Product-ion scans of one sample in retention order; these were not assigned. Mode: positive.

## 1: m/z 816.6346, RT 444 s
**vs [> 50 %]** 816.6396
**s [20–50 %]** 173.1523
**m [5–20 %]** 95.0521, 102.1018, 115.1140, 117.0917, 184.0741, 437.3326, 792.5716, 812.5310

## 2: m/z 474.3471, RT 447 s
**vs [> 50 %]** 99.0808, 117.0904, 157.1220
**s [20–50 %]** 81.0311, 115.0740, 175.1329, 215.1637, 233.1749
**m [5–20 %]** 158.1245, 291.2174

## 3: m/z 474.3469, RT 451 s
**vs [> 50 %]** 99.0813, 117.0901, 157.1231, 175.1313, 233.1762
**s [20–50 %]** 115.0758, 291.2149, 309.2359, 353.2350, 454.2613

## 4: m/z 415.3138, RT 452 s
**vs [> 50 %]** 117.0909, 175.1326
**s [20–50 %]** 115.1117, 233.1743
**m [5–20 %]** 115.0754, 118.0942, 173.1533, 176.1363, 234.1782, 291.2160

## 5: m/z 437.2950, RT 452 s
**vs [> 50 %]** 437.3002
**s [20–50 %]** 115.1108, 173.1532, 434.7911
**m [5–20 %]** 81.0307, 117.0898, 173.1788, 231.1960, 371.2356, 435.2929

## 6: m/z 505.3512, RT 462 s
**vs [> 50 %]** 99.0802, 117.0910, 157.1234, 175.1330
**s [20–50 %]** 81.0312, 215.1648, 233.1741
**m [5–20 %]** 101.0960, 115.0757, 291.2170

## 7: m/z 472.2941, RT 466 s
**vs [> 50 %]** 249.0612, 472.3007
**s [20–50 %]** 101.0984, 115.1114, 163.0101, 191.0171, 247.0451, 289.2336, 305.0991, 470.7899

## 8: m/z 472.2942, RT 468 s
**vs [> 50 %]** 115.1089, 189.0029, 249.0657, 347.1343, 472.2991
**s [20–50 %]** 191.0029, 193.0168, 209.0300, 307.1198, 311.1117

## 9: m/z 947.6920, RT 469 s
**vs [> 50 %]** 173.1508, 887.6744
**s [20–50 %]** 115.1123, 174.1563, 191.1678, 231.1971, 249.2071, 289.2359, 307.2473, 888.6654

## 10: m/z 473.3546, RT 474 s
**vs [> 50 %]** 117.0919, 175.1337
**s [20–50 %]** 115.1118, 173.1540, 233.1745
**m [5–20 %]** 101.0970, 115.0758, 116.1159, 157.1230, 291.2149

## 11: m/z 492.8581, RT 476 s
**vs [> 50 %]** 115.1114, 173.1543
**s [20–50 %]** 117.0921, 231.1959
**m [5–20 %]** 116.1159, 174.1558, 175.1305, 185.1344, 243.1777, 429.2826

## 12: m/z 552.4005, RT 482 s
**vs [> 50 %]** 117.0907, 175.1319
**s [20–50 %]** 99.0809, 115.0752, 157.1227, 233.1737
**m [5–20 %]** 159.1358, 176.1340, 291.2160, 349.2634

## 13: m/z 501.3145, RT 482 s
**vs [> 50 %]** 115.1092, 501.3163
**s [20–50 %]** 117.0920, 175.1331, 191.0198, 206.0346, 207.0152, 209.0302, 247.0456, 249.0629

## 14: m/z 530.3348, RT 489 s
**vs [> 50 %]** 115.1124, 365.1383, 425.1879, 530.3418
**s [20–50 %]** 101.0972, 117.0883, 173.1560, 191.0183, 307.1104, 423.1899

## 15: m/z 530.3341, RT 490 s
**vs [> 50 %]** 173.1593, 175.1362, 530.3400
**s [20–50 %]** 115.1120, 190.9921, 247.0604, 289.1020, 307.1024, 365.1556, 425.1949

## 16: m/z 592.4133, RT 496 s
**vs [> 50 %]** 157.1237, 233.1743
**s [20–50 %]** 99.0825, 115.0737, 117.0909, 175.1307, 291.2215
**m [5–20 %]** 157.1585, 173.1579, 425.3130

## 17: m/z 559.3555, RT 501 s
**vs [> 50 %]** 559.3560
**s [20–50 %]** 115.1126, 173.1561, 175.1321, 191.0254, 212.0933, 233.1707, 247.0463, 347.1385, 541.2748

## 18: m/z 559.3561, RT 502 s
**vs [> 50 %]** 115.1116, 173.1516, 175.1288, 209.0202
**s [20–50 %]** 175.1499, 193.0222, 363.1538, 380.1435, 405.1791, 407.2622

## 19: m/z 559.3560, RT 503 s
**vs [> 50 %]** 115.1104, 117.0909, 173.1545, 209.0233, 233.1736, 559.3587
**s [20–50 %]** 101.0977, 202.9708, 291.2135, 307.0878

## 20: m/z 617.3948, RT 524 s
**vs [> 50 %]** 117.0885, 173.1534, 617.3978
**s [20–50 %]** 115.1111, 174.1524, 175.1188, 175.1372, 233.1757, 247.0509, 289.0974

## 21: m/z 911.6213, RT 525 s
**vs [> 50 %]** 909.6472
**m [5–20 %]** 274.1697, 505.3449, 776.5349, 908.5710, 909.5613
**w [≤ 5 %]** 383.0261, 447.8357, 572.9719, 909.4055

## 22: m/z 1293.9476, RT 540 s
**vs [> 50 %]** 173.1536
**s [20–50 %]** 115.1117, 231.1958
**m [5–20 %]** 101.0944, 174.1574, 175.1322, 233.1764, 289.2386, 307.2434, 1293.9551

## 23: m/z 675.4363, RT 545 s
**vs [> 50 %]** 117.0918, 173.1525, 175.1332, 233.1732
**s [20–50 %]** 101.0941, 115.1111, 231.1935, 291.2175, 349.2600, 675.4413

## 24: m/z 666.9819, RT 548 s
**vs [> 50 %]** 115.1108, 117.0912, 173.1552, 330.2378, 666.9887
**s [20–50 %]** 175.1314, 185.1320, 367.3198, 387.2625, 661.4354

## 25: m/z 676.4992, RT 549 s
**vs [> 50 %]** 115.1108, 117.0908, 173.1534, 175.1320
**s [20–50 %]** 101.0967, 231.1940, 233.1742, 291.2164
**m [5–20 %]** 174.1577, 349.2578

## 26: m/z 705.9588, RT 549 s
**vs [> 50 %]** 115.1098, 188.9751, 305.0985, 365.1474, 523.3513
**s [20–50 %]** 207.0252, 221.9945, 231.1911, 307.0985, 704.1741

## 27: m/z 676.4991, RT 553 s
**vs [> 50 %]** 115.1118, 117.0908, 173.1540, 175.1328
**s [20–50 %]** 231.1940, 233.1738
**m [5–20 %]** 115.0755, 118.0947, 291.2149, 349.2568

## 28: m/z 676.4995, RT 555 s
**vs [> 50 %]** 115.1117, 117.0911, 173.1540, 175.1333
**s [20–50 %]** 233.1748
**m [5–20 %]** 101.0967, 115.0757, 176.1357, 231.1949, 291.2179

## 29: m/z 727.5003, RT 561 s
**vs [> 50 %]** 727.5084
**m [5–20 %]** 115.1115, 173.1561, 214.1573, 231.1971, 503.3143
**w [≤ 5 %]** 76.0746, 117.0927, 256.1708, 312.8626

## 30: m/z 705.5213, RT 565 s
**vs [> 50 %]** 115.1117, 117.0907, 173.1534, 175.1324
**s [20–50 %]** 231.1951, 233.1755, 291.2177
**m [5–20 %]** 101.0970, 174.1572, 349.2595

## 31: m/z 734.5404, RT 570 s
**vs [> 50 %]** 115.1121, 117.0908, 173.1539, 175.1333
**s [20–50 %]** 115.0752, 174.1562, 231.1956, 233.1743, 291.2170
**m [5–20 %]** 349.2589

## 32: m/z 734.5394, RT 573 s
**vs [> 50 %]** 117.0907, 173.1526, 175.1319
**s [20–50 %]** 115.1124, 233.1756, 291.2170
**m [5–20 %]** 101.0956, 115.0742, 231.1931, 465.3388

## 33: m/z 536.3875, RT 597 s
**vs [> 50 %]** 117.0907, 175.1311
**s [20–50 %]** 108.0848, 115.1128, 233.1772, 251.1918, 291.2209, 311.2159, 371.2447
**m [5–20 %]** 313.2007

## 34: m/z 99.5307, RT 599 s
**vs [> 50 %]** 79.0179, 88.0018, 88.0228, 97.0091, 97.0284, 98.0081
**s [20–50 %]** 78.9920, 82.0116, 89.0004, 96.0133

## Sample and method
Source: Homo sapiens
Acquired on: maXis
Study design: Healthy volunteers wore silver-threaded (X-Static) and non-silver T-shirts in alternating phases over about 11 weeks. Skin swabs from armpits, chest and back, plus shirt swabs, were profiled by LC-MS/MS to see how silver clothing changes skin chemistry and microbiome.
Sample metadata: time: Week 4; clinical group: healthy; material: skin swab, armpit; method: reverse phase C18, positive ESI, Maxis Impact II
Project: Lululemon clothes study
